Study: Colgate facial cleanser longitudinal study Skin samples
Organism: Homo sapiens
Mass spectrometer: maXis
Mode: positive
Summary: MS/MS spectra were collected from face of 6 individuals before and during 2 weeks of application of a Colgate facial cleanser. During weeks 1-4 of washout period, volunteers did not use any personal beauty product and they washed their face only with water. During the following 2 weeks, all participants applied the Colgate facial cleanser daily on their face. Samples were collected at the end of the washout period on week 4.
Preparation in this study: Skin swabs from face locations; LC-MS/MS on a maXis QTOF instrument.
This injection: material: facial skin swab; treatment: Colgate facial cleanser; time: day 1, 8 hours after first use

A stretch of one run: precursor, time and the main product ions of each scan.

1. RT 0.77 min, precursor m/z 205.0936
188.0713 100
205.0947 29
146.0571 11
189.0699 10
170.0629 4
159.0870 4
147.0565 3
144.0865 3
174.0952 2
181.9520 2
186.9541 2
171.0524 2
163.9308 2
132.0712 2
76.0707 1
170.1147 1
177.0912 1

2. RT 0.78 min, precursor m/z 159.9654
159.9615 100
101.0791 36
136.9530 32
141.9605 32
153.9573 27
97.0626 23
141.9443 19

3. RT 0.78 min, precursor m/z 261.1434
243.1367 100
197.1217 80
132.1013 75
244.1223 48
109.0579 42
242.1348 38
239.8664 38
226.0352 34
129.9678 34
218.9745 33
225.1312 26
214.9194 22

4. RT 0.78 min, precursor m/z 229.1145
183.1062 100
211.1074 30
186.9449 29
116.0620 23
204.9460 19
101.9698 18
103.0685 18
182.0502 17
184.1097 15
145.1251 15
110.0591 14
114.9760 14
185.0465 14
201.1886 13
84.0394 12
118.0894 12
163.9300 10
155.1094 9

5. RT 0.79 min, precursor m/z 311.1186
182.0797 100
311.1142 55
183.1007 42
136.0702 41
248.0894 39
135.1190 26
97.1031 26
297.1540 19
153.0849 19
183.0689 18
230.1622 18
245.2232 17
275.0399 17
250.9992 16
294.1059 16
187.0555 16
205.0959 16
251.1394 16

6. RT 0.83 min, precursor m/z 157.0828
157.0830 100
110.0257 12

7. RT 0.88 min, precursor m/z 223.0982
223.1000 100
205.1961 34
206.0808 29
120.0860 22
159.9717 22
196.0790 21
121.0837 20
103.0501 15
158.0172 11
149.0385 6

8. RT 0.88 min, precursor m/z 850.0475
808.0025 100
850.0464 44
809.0105 18
675.9750 13
359.9446 10
451.9628 9
447.9373 8
673.0972 8
357.9300 7
814.1174 7
812.8592 6
295.1707 6
388.9731 6
573.0624 6
847.1531 6
369.9434 6
412.9453 6
560.0062 6

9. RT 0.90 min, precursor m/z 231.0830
231.0829 100
212.1630 14
89.0575 8
166.1586 6

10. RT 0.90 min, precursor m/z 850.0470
807.9951 100
850.0383 26
808.9825 21
431.9439 12
675.9772 12
411.9569 8
527.9982 7
227.9998 6
337.9499 6
575.3242 6
436.9429 6
650.9636 6
439.1978 6
647.1588 5
810.0508 5
326.9924 5
469.9628 5
460.9851 5

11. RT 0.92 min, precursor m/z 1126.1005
205.0951 100
188.0698 50
922.0057 35
206.0995 18
189.0733 8
923.0021 6
677.9868 5
565.9561 5
416.4446 4
207.1011 4
166.9631 4
943.9848 3
924.0049 3
555.5364 3
341.9463 3
261.1481 3
203.0644 3
545.9597 2

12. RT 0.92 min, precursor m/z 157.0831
157.0844 100
116.9710 21
152.9989 18
95.0828 11

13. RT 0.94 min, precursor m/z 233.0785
181.0898 100
231.0875 86
125.0961 81
144.0184 79
214.1031 71
195.0465 70
217.1062 60

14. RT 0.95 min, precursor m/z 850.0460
807.9971 100
850.0482 40
808.9910 17
810.0519 14
675.9658 8
567.9855 7
474.9490 7
577.1146 7
319.9414 7
524.0424 6
451.9424 6
299.9280 5
340.9217 5
275.0929 5
369.2098 5
372.9449 5
677.9604 5
248.9249 5

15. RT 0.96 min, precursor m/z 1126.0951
205.0968 100
188.0693 49
922.0130 22
206.1013 16
189.0743 9
201.1143 6
923.0049 5
943.9807 5
923.0626 3
171.0663 3
924.0208 3
190.0725 3
209.0742 3
147.0685 3
454.9532 3
279.1347 3
369.9251 2
144.0827 2

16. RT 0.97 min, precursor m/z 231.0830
231.0850 100
188.1173 24
130.0557 19
181.1163 16
229.2207 16
174.0941 15
191.9566 14
184.1095 13
177.1237 10
132.0990 10
207.9661 5

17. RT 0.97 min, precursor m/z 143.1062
143.1041 100
125.0971 28
113.9606 12
107.0872 9
115.9807 9
97.9667 8
86.8620 7
139.9007 4

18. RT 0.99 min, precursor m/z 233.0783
95.0850 100
123.0774 70
216.0253 70
231.0819 53
190.1293 46

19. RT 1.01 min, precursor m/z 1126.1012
205.0961 100
188.0693 38
922.0115 27
206.1008 12
189.0739 4
159.0881 4
207.1037 3
243.0778 3
492.1209 2
677.9854 2
924.0026 2
205.0654 2
206.1432 2
321.2586 2
923.0120 2
190.0813 2
923.0685 2
925.0416 2

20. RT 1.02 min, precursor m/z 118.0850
118.0843 100
103.9594 25

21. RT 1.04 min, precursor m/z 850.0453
808.0073 100
850.0490 38
675.9877 20
411.9347 10
344.9189 8
340.9233 8
339.2124 7
563.9651 7
808.9914 6
586.0554 6
595.1100 6
228.9102 6
319.9424 6
807.7535 6
247.0043 5
655.9798 5
788.0041 5
321.0906 5

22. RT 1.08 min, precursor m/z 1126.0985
205.0978 100
188.0701 38
922.0122 34
206.0987 16
189.0760 7
923.0070 6
203.0527 5
91.0553 3
274.0846 3
160.0975 2
456.9691 2
207.0605 2
924.0065 2
159.0921 2
209.1139 2
677.9819 2
207.0993 2
266.9218 2

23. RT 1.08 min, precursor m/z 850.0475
807.9996 100
850.0431 52
543.9628 35
349.9676 17
227.9266 15
256.9633 15
809.0251 14
319.9237 13
474.8883 13
656.0033 13
373.2263 12
212.9291 11
258.9731 11
675.9817 11
808.9810 11
299.9320 10
245.9369 10
431.9585 10

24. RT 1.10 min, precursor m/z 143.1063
143.1079 100
125.0946 25
131.9742 17
113.9632 13
97.1007 13
84.9592 12
100.1163 11
97.9713 11

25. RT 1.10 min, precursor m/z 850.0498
807.9997 100
850.0431 40
809.0155 24
675.9970 10
225.1190 9
245.9398 8
289.9384 8
523.9672 7
299.9311 7
319.9257 7
317.0854 6
596.2883 6
288.0051 6
840.8849 6
515.1176 6
593.2130 6
254.9653 6
255.9416 6

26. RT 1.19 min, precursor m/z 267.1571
267.1544 100
249.1409 27
123.1196 25
233.1044 18
139.1496 16
207.0633 16
99.0389 15
189.0580 14
249.0910 14
232.1383 13
139.1128 12
249.1157 12
149.1419 11
227.0625 11
216.9733 10
250.9977 9
237.2215 7
205.1924 3

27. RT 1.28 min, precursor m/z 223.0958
223.0979 100
166.0883 23
120.0806 22
201.9696 18
113.9628 16
207.1394 15
189.2297 13
161.0812 13
149.0204 12
205.1231 8
195.1167 8
181.0822 8
169.1170 5

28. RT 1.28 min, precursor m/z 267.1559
267.1591 100
227.1986 25
265.1380 15
249.1226 12
251.2345 12
191.1853 11
249.1444 11
198.9629 11
214.8568 11
249.1906 9
233.2152 9
250.0580 9
138.1362 7
221.1049 6
99.0384 5
171.1180 4
75.9163 2

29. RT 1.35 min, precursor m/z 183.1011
183.1034 100
141.9617 18
165.1087 9
123.0854 7
113.9630 6
165.0876 6
159.9596 6
167.1558 4
176.9877 4
178.9881 4
125.0598 4
97.9652 3
161.8284 2

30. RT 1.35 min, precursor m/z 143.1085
124.0795 100
131.9852 78
115.0559 66
122.0178 47
120.0328 15

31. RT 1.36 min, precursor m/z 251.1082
226.9458 100
95.0822 94
157.0991 82
193.1520 78
249.1632 78
152.0253 61
183.0997 52

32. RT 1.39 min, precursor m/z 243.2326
183.0984 100
243.2348 58
109.0983 49
185.0785 44
139.1178 35
205.1955 28
124.0465 25
224.1363 25
225.1525 22
202.1875 20
213.9335 13
213.1703 10

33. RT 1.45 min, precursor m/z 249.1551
249.1530 100
183.0983 19
221.0821 16
195.0013 13
195.1110 13
223.0846 13
125.0952 3

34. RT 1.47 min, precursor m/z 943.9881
943.9927 100
241.0460 10
677.1250 10
306.8418 7
651.0991 7
354.0475 7
942.2693 7
369.9670 7
686.8835 6
429.2419 6
784.1776 6
401.9914 5
183.0988 5
368.0587 5
679.0541 5
616.3063 4
368.1073 4
817.2172 4

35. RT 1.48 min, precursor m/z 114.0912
114.0921 100
114.0506 26
113.9569 14

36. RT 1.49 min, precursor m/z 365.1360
365.1379 100
341.1708 18
167.0762 17
297.1754 13
183.0176 12
271.2088 12
323.1591 11
139.0380 10
357.2249 9
345.1406 8
140.9991 8
263.0767 6
301.1472 6
303.0562 5
160.9502 5
184.1071 5
363.2736 4
346.4275 3

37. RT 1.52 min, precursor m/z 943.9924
943.9937 100
412.9455 13
431.1182 10
507.8338 8
564.1697 8
249.0606 8
797.0430 8
480.9895 7
669.1621 6
401.0518 6
617.2247 5
575.0209 5
701.3560 5
483.1735 5
515.0470 4
839.2072 4

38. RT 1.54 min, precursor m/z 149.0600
149.0594 100
149.0188 9
149.2800 7

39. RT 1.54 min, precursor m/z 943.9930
943.9884 100
749.1498 11
941.0120 8
608.9661 7
369.1184 7
458.2891 7
323.1166 6
685.0654 6
302.0612 5
458.9686 5
713.2068 5
867.9448 5
451.1446 5
656.2121 5
397.1423 4
503.2750 4
640.0924 3
857.9290 3

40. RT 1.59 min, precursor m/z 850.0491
808.0024 100
850.0410 50
809.0010 23
675.9816 19
319.9323 11
525.0521 7
543.9597 7
367.0523 6
607.2973 6
299.9265 6
563.4341 6
563.9973 6
451.9736 6
256.9662 6
782.1152 5
217.1169 5
257.9445 5
348.9855 5

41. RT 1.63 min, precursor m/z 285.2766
257.2456 100
244.2351 82
238.2240 56
220.9725 46
258.2571 44
267.1870 38
139.1101 35
243.2332 33
261.0719 33
153.1598 30
269.1799 29
156.0774 27
225.1068 26
269.1398 22
225.2074 20
252.2292 20
267.1628 18
208.2340 16

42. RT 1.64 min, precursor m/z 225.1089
225.1113 100
209.1531 9
179.0620 9
159.9683 7
200.9632 7
131.0614 4

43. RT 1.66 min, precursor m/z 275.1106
275.1080 100
162.0388 11
235.0947 9
215.1083 8
239.1389 8
268.1263 7
205.1091 7
116.0281 6
205.0867 6
256.1606 5
233.0745 5
257.2438 5
241.0729 3

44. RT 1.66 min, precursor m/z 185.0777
185.0769 100
107.0858 14
126.0651 8
161.9749 8
167.1044 8
160.9705 7
166.0985 6
159.9701 6
131.9770 5
139.0742 5
139.9882 5
170.0492 2

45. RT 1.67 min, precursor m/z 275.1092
275.1109 100
162.0397 29
244.1398 13
241.1119 13
163.0428 13
257.1542 12
257.2475 10
205.0863 9
199.1477 9
217.1003 8
229.2106 8
163.1023 3
273.2083 2

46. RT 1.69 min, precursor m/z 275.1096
275.1110 100
162.0339 15
202.0800 11
256.0061 11
200.0912 9
273.1396 9
179.0071 8
256.2400 8
210.0634 7
205.0807 7
201.1311 7
183.1014 7
255.1176 7
116.0312 6
118.0546 6
89.0590 6
241.1810 6
156.0757 4

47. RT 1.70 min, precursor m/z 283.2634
283.2662 100
199.1638 64
177.1637 44
132.0988 41
97.1037 39
245.0275 39
223.2318 35
238.2269 31
243.2303 30
235.1408 27
266.1037 25
172.1395 24
172.9892 19
267.1170 19
189.0826 13
121.1006 11
261.2398 11
225.1655 11

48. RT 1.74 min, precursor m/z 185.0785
185.0770 100
85.0637 9
153.0537 6
167.1106 6
166.0934 5
170.0555 5
125.0587 5
179.1005 5
110.0719 4
138.1013 4
125.0933 3

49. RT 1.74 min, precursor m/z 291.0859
291.0874 100
139.0390 79
207.0675 28
84.0418 28
147.0447 27
176.0620 20
174.1113 20
162.0633 19
165.0487 19
123.0421 18
273.1591 16
289.1206 15
212.9864 15
195.1746 15
124.0436 14
231.0911 13
223.0942 13
132.0258 12

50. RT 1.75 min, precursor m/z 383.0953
383.0923 100
223.0937 56
185.0780 48
329.0614 29
381.1660 28
286.1219 24
173.0746 22
219.0565 20
363.2089 20
218.0786 19
225.1125 19
359.2212 19
253.0562 18
283.1302 17
363.1014 16
188.1342 14
222.0785 14
381.1166 13

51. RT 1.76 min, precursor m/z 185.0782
185.0799 100
153.0565 23
170.0599 15
167.1044 8
156.0683 8
149.0081 7
125.0912 7
139.1140 5
168.1061 5
163.9424 4
138.0483 4
161.9616 4

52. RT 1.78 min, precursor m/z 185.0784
185.0771 100
167.1078 18
95.0809 5
153.0540 5
167.1516 5
107.0490 4
165.9849 4
166.0444 4
154.0566 3
125.0918 2
170.0540 1

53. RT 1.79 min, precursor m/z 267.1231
123.0435 100
175.1459 98
166.0721 79
233.2279 72
112.9641 66
213.0062 63
227.1957 59
221.0959 46
134.1044 45
116.1046 30
265.1383 30
251.1999 27
171.0874 20
261.2263 16

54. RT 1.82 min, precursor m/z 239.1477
239.1449 100
133.0869 56
89.0603 42
109.1041 34
163.0723 34
205.1881 32
179.0688 22
203.1135 22
123.0792 22
151.0992 21
151.1319 20
221.2206 16
221.1399 13

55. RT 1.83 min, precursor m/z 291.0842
139.0383 100
291.0884 80
123.0469 30
207.0688 25
289.0853 20
127.0794 16
130.0525 14
161.0565 13
163.0425 12
244.1619 12
206.0724 12
273.0173 12
140.0415 12
266.9270 11
275.1198 11
169.0462 11
260.0225 11
189.0484 11

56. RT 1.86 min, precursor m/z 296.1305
166.0867 100
167.0910 35
120.0786 26
232.0932 24
136.0775 19
278.0999 16
130.0480 15
279.1335 13
255.2298 13
277.2184 12
259.1703 12
223.0622 11
250.1425 11
294.0942 9
112.1176 9
239.2441 9
250.1128 8
275.0225 8

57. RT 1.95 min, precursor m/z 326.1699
326.1734 100
280.1689 41
265.1598 10
133.0846 7
110.0694 7
262.1573 6
282.1762 5
253.1592 5
109.0712 5
112.0505 4
181.0923 4
291.1237 4
168.0731 4
249.1192 4
281.1676 4
156.0771 4
147.0784 4
184.1027 4

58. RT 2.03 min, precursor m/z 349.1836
349.1848 100
185.0826 80
186.0840 13
153.0620 10
327.1734 10
258.1187 7
347.2259 7
151.0675 7
236.0663 6
254.1008 6
331.2086 6
192.9987 5
176.1004 5
218.1292 5
86.0944 5
197.0649 5
292.1896 5
172.0585 5

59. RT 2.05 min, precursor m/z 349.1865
349.1852 100
185.0807 27
330.1836 7
347.1858 6
326.1961 6
186.0827 6
180.0843 5
170.0653 5
263.1422 4
172.1042 4
251.1139 4
153.0542 4
177.0517 4
328.0483 4
237.0405 4
272.1025 4
347.1394 3
339.1062 3

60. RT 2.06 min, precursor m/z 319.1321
319.1366 100
261.1323 13
227.0898 10
231.0893 9
197.0855 8
161.0555 7
171.1019 7
262.1464 6
194.0586 6
198.0839 6
233.0664 6
275.0893 5
176.1137 5
299.1151 5
186.0450 5
220.0719 5
143.1060 5
109.0634 4

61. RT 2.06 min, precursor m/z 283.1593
133.0818 100
177.1096 98
112.0872 79
264.1221 68
139.1091 65
95.0901 64
241.2204 57
241.1665 52
251.2217 51
281.1064 50
265.1523 47
141.1284 46
205.1256 46
111.1162 45
237.2258 45
175.0972 43
191.1788 42
243.2357 39

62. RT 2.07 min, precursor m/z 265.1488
194.0839 100
247.1340 89
175.0818 78
161.0505 72
219.1469 72
109.0587 71
166.0857 70
173.0856 69
84.0458 67
159.1201 65
116.0625 64
203.1099 61
217.1322 61
130.0530 56
135.0817 55
161.1043 52
165.0827 49
247.2207 47

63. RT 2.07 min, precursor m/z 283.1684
195.1355 100
243.2307 99
133.0791 88
223.0974 71
179.1111 70
177.1053 67
205.1008 66
253.0723 62
195.1132 61
281.1143 61
188.1376 56
260.0984 56
281.1388 54
133.0971 50
221.1629 49
225.1050 46
261.0400 46
265.1501 45

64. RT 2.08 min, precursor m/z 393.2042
393.2097 100
391.1858 13
193.1007 10
227.0947 9
317.1092 9
149.0272 8
166.0501 8
205.0775 7
194.1156 7
370.2140 7
167.0381 7
109.0659 7
309.1700 6
194.0942 6
273.0248 6
275.1634 6
377.2361 6
277.1470 5

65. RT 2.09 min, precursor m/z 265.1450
265.1466 100
247.1393 33
263.0852 19
229.1256 14
175.0773 13
176.0748 12
177.0867 12
158.0787 12
121.0634 11
217.1167 10
201.1331 10
203.1227 10
173.1055 9
120.0920 9
155.1109 8
201.1158 8
192.1032 8
248.1111 8

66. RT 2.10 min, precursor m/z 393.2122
393.2091 100
147.0800 8
344.9973 6
86.0973 5
187.0607 5
376.1767 5
213.1023 5
285.1206 4
375.3539 4
181.0848 4
217.1486 4
288.1835 4
184.1229 4
184.1071 4
115.0343 3
241.1392 3
261.1711 3
308.1424 3

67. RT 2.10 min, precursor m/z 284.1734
133.0868 100
265.1385 72
177.1068 57
239.1551 40
117.0918 33
284.1738 33
243.2211 32
85.1054 30
209.0466 25
226.2334 25
219.2036 24
237.2298 23
89.0616 22
257.2330 22
195.1756 21
248.2463 19
111.1148 19
125.0939 18

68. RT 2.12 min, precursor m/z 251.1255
251.1248 100
235.0955 11
86.0982 8
249.1929 4

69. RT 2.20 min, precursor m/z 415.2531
415.2569 100
177.1118 33
133.0852 20
371.2241 18
309.2078 17
110.0694 16
327.1964 16
255.0188 16
89.0591 14
176.0931 14
254.1405 14
292.1499 14
170.0847 13
218.1093 13
378.2504 13
209.0499 13
165.0901 12
413.2177 12

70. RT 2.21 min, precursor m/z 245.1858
86.0940 100
132.1056 59
229.1372 45
102.0593 38
137.1324 36
168.1519 35
147.1132 31
211.1440 30
95.0471 29
86.0551 28
153.0928 26
197.1177 24
225.1290 16
86.0740 8
115.0296 6

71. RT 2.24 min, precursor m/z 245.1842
245.1877 100
86.0978 47
211.1367 41
198.1333 17
211.0953 13
153.0804 12
187.0979 12
186.0844 12
228.1573 11
124.0880 10
209.1570 10
182.0479 9
172.1056 9
201.1193 7
217.9855 7
181.1210 6
143.1021 5
149.0936 4

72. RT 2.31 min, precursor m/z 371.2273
371.2262 100
133.0863 63
177.1142 31
327.2058 30
369.1936 21
89.0566 18
355.1907 17
247.1071 16
280.1776 15
223.1345 15
129.1039 15
209.0719 15
166.0482 14
279.0854 14
208.0665 13
205.0135 12
343.1638 12
161.0915 12

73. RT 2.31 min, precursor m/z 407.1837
407.1840 100
156.0775 13
391.1802 13
185.0759 9
277.1181 9
124.0387 9
249.1121 8
339.2065 8
181.1163 8
303.1513 7
311.1454 7
196.0967 7
305.0031 7
391.2388 7
389.2252 7
278.0287 7
265.0410 6
301.0909 6

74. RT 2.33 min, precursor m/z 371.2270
371.2316 100
177.1116 41
133.0862 26
283.1722 18
355.1594 15
130.0881 13
369.1739 12
337.0747 11
113.0931 10
301.0686 10
313.1489 9
326.1797 9
179.1198 9
89.0583 9
189.1242 9
280.0585 9
181.1229 8
351.1846 8
